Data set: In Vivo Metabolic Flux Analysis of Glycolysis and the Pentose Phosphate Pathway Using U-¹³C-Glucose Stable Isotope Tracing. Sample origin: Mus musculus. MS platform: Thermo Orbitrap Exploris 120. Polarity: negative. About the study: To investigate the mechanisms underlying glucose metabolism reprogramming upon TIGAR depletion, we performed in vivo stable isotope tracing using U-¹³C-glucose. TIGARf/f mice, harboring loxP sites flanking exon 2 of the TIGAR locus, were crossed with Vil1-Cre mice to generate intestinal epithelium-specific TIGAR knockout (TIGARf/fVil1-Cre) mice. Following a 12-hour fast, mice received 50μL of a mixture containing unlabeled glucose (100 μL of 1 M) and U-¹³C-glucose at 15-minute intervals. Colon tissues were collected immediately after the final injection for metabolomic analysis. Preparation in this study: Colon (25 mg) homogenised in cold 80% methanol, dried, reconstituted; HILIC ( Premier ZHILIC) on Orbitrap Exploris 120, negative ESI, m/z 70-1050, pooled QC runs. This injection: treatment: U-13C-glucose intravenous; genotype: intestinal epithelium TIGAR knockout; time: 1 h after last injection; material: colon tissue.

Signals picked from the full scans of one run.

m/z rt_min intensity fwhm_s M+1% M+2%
243.062 5.25 5.0e5 2 13 -
274.105 5.25 2.7e5 3 - -
117.929 5.25 2.4e5 2 - -
231.099 5.26 3.6e5 2 - -
192.911 5.26 2.7e5 6 - -
236.953 5.26 2.7e5 6 - -
334.126 5.27 1.0e6 4 - -
117.929 5.27 2.7e5 2 - -
134.895 5.28 1.4e6 5 - -
200.056 5.28 7.0e5 2 - -
134.018 5.28 2.7e5 13 - -
195.051 5.28 8.3e5 2 - -
377.114 5.29 3.4e5 2 13 -
193.035 5.29 2.8e5 6 - -
504.077 5.29 2.8e5 2 18 -
422.954 5.29 1.6e6 2 14 3
478.048 5.29 3.3e5 3 42 15
630.112 5.29 2.2e5 2 24 -
647.065 5.30 7.0e5 2 29 10
287.982 5.30 5.9e5 2 13 -
170.046 5.30 4.8e5 2 12 -
669.047 5.30 3.1e5 2 23 -
360.984 5.30 3.1e5 2 9 -
401.006 5.30 2.7e5 2 - -
253.050 5.30 9.1e5 2 21 6
345.010 5.30 5.7e5 3 12 -
442.988 5.30 2.2e5 3 - -
333.059 5.31 3.5e5 2 10 -
239.034 5.31 5.0e5 3 8 -
112.040 5.31 3.1e5 1 - -
177.051 5.31 2.8e5 1 - -
304.115 5.32 4.0e5 2 - -
136.892 5.32 3.8e5 11 - -
261.016 5.32 2.7e5 3 - -
329.061 5.33 2.5e5 3 33 -
274.965 5.33 2.4e5 2 13 -
177.051 5.33 5.0e5 2 - -
112.040 5.33 4.5e5 2 12 -
160.061 5.33 4.1e5 1 - -
371.071 5.33 2.8e5 2 21 -
694.128 5.33 2.3e5 2 35 11
156.030 5.34 1.6e6 2 10 -
182.043 5.35 4.4e5 2 9 -
160.062 5.35 1.3e6 2 8 -
115.004 5.35 1.0e6 1 - -
141.017 5.36 7.3e5 21 6 -
195.906 5.36 6.8e5 4 - -
117.929 5.36 3.5e5 6 - -
192.911 5.36 2.6e5 3 - -
382.100 5.36 7.8e5 2 31 13
272.883 5.36 5.8e5 4 - -
195.051 5.36 5.5e5 4 - -
154.947 5.36 3.3e5 6 - -
115.004 5.37 7.3e5 3 - -
323.146 5.37 4.3e5 2 12 -
191.020 5.37 7.5e5 1 - -
663.048 5.37 3.2e5 3 53 44
154.062 5.37 3.0e5 4 - -
172.958 5.37 2.5e5 4 - -
78.959 5.38 4.5e5 3 - -
412.032 5.38 2.7e5 2 17 -
333.059 5.39 3.0e5 3 - -
102.028 5.39 1.1e6 1 - -
103.031 5.39 4.0e5 2 - -
480.184 5.39 2.7e5 2 - -
133.014 5.39 1.5e6 5 - -
200.950 5.39 9.9e5 1 15 4
146.018 5.39 6.4e5 2 8 13
337.078 5.39 4.4e5 4 16 -
239.034 5.39 3.1e5 2 - -
147.021 5.39 2.9e5 2 - -
156.960 5.39 2.2e5 1 - -
96.970 5.40 5.3e5 1 - -
193.026 5.40 4.3e5 3 12 18
112.012 5.40 3.5e5 2 - -
229.012 5.40 1.8e6 1 - -
391.033 5.40 8.9e5 3 - -
212.963 5.40 6.7e5 2 - -
363.033 5.40 5.1e5 2 - -
380.976 5.40 4.7e5 2 20 -
209.030 5.40 3.4e5 5 - -
248.984 5.40 3.2e5 2 - -
368.012 5.40 3.2e5 2 - -
558.998 5.40 2.8e5 1 27 -
509.091 5.40 2.5e5 1 - -
317.028 5.40 2.2e5 1 - -
268.937 5.41 1.5e6 2 9 12
365.002 5.41 1.1e6 2 17 12
402.987 5.41 8.0e5 2 20 -
197.895 5.41 7.9e5 5 14 -
409.043 5.41 6.2e5 5 - -
537.016 5.41 5.6e5 2 30 29
384.977 5.41 5.1e5 2 - -
351.919 5.41 3.5e5 3 25 -
85.004 5.41 3.3e5 67 - -
304.115 5.41 2.7e5 2 - -
540.026 5.41 2.7e5 2 - -
552.990 5.41 2.5e5 2 - -
405.997 5.41 2.4e5 2 - -
198.893 5.41 2.4e5 4 - -
230.973 5.41 2.3e5 2 - -
118.023 5.41 1.8e6 1 - -
258.038 5.41 1.8e6 2 9 -
369.976 5.41 8.9e5 2 - -
234.911 5.41 7.6e5 2 - -
303.049 5.41 4.5e5 2 - -
752.060 5.41 2.8e5 2 - -
75.036 5.41 2.5e5 1 - -
178.884 5.42 1.8e6 2 - -
401.025 5.42 1.4e6 2 15 11
250.973 5.42 8.8e5 2 - -
211.001 5.42 8.0e5 2 - -
96.960 5.42 5.7e5 3 - -
265.148 5.42 4.9e5 4 - -
349.040 5.42 4.0e5 2 - -
194.900 5.42 3.2e5 5 - -
404.036 5.42 3.1e5 2 - -
816.044 5.42 3.1e5 2 58 -
538.979 5.42 2.2e5 1 - -
800.070 5.42 6.9e5 2 48 46
803.080 5.42 3.4e5 2 69 40
253.050 5.42 3.4e5 2 - -
216.985 5.42 2.8e5 3 - -
423.008 5.42 2.4e5 2 - -
502.912 5.42 2.3e5 2 - -
408.047 5.42 2.2e5 4 - -
344.014 5.43 1.0e6 3 14 -
112.052 5.43 9.0e5 9 - -
328.937 5.43 8.3e5 2 - -
195.992 5.43 4.7e5 1 - -
216.945 5.43 3.8e5 2 - -
795.198 5.43 3.6e5 2 - -
298.024 5.43 2.5e5 4 - -
494.047 5.43 2.3e5 3 - -
99.009 5.43 1.7e6 2 15 8
402.995 5.43 1.4e6 2 15 -
119.026 5.43 1.4e6 2 - -
519.054 5.43 1.2e6 3 16 12
202.969 5.43 6.3e5 2 - -
302.534 5.43 5.6e5 2 41 -
75.036 5.43 5.5e5 2 - -
134.047 5.43 3.8e5 18 - -
577.059 5.43 2.9e5 2 - -
712.019 5.43 2.6e5 2 - -
151.519 5.43 2.3e5 2 - -
522.064 5.43 2.2e5 3 - -
403.981 5.43 2.1e5 2 - -
705.999 5.44 1.6e6 2 45 30
152.002 5.44 1.6e6 1 - -
74.033 5.44 1.4e6 2 - -
203.087 5.44 1.4e6 4 - -
172.001 5.44 1.4e6 2 - -
628.056 5.44 1.3e6 3 50 37
631.066 5.44 4.8e5 2 38 21
709.009 5.44 4.5e5 2 50 32
684.051 5.44 4.5e5 2 - -
364.950 5.44 6.9e5 3 - -
976.103 5.44 3.9e5 2 46 -
400.971 5.44 3.6e5 3 - -
343.011 5.44 2.8e5 3 - -
367.960 5.44 2.7e5 3 - -
382.961 5.44 2.6e5 3 - -
634.076 5.44 2.3e5 3 - -
954.121 5.44 8.1e5 2 64 38
201.071 5.44 7.2e5 4 - -
644.030 5.44 5.5e5 3 46 32
399.010 5.44 3.4e5 3 - -
111.020 5.44 3.0e5 3 - -
350.050 5.44 2.4e5 3 - -
79.957 5.45 3.0e5 2 - -
181.900 5.45 2.8e5 2 - -
686.141 5.45 2.6e5 3 - -
992.077 5.45 2.1e5 2 - -
341.999 5.45 1.9e6 2 12 6
695.087 5.45 1.9e6 2 30 10
180.900 5.45 1.8e6 2 - -
179.892 5.45 1.1e6 3 - -
269.916 5.45 8.6e5 3 - -
165.040 5.45 7.3e5 5 - -
242.034 5.45 6.1e5 2 - -
248.957 5.45 5.7e5 2 - -
197.903 5.45 4.8e5 2 - -
345.009 5.45 4.1e5 2 - -
232.895 5.45 2.8e5 3 - -
269.932 5.45 2.2e5 3 - -
517.038 5.46 1.8e6 2 23 10
314.019 5.46 1.1e6 2 17 -
380.945 5.46 8.9e5 2 - -
520.047 5.46 8.3e5 2 - -
369.022 5.46 8.2e5 3 13 -
192.900 5.46 7.3e5 2 - -
383.955 5.46 5.8e5 2 - -
398.956 5.46 5.8e5 2 20 13
228.957 5.46 5.3e5 2 - -
266.922 5.46 5.2e5 3 - -
401.966 5.46 4.6e5 2 - -
717.069 5.46 4.0e5 2 29 -
220.895 5.46 3.6e5 2 - -
272.926 5.46 3.3e5 2 31 -
193.903 5.46 3.0e5 2 - -
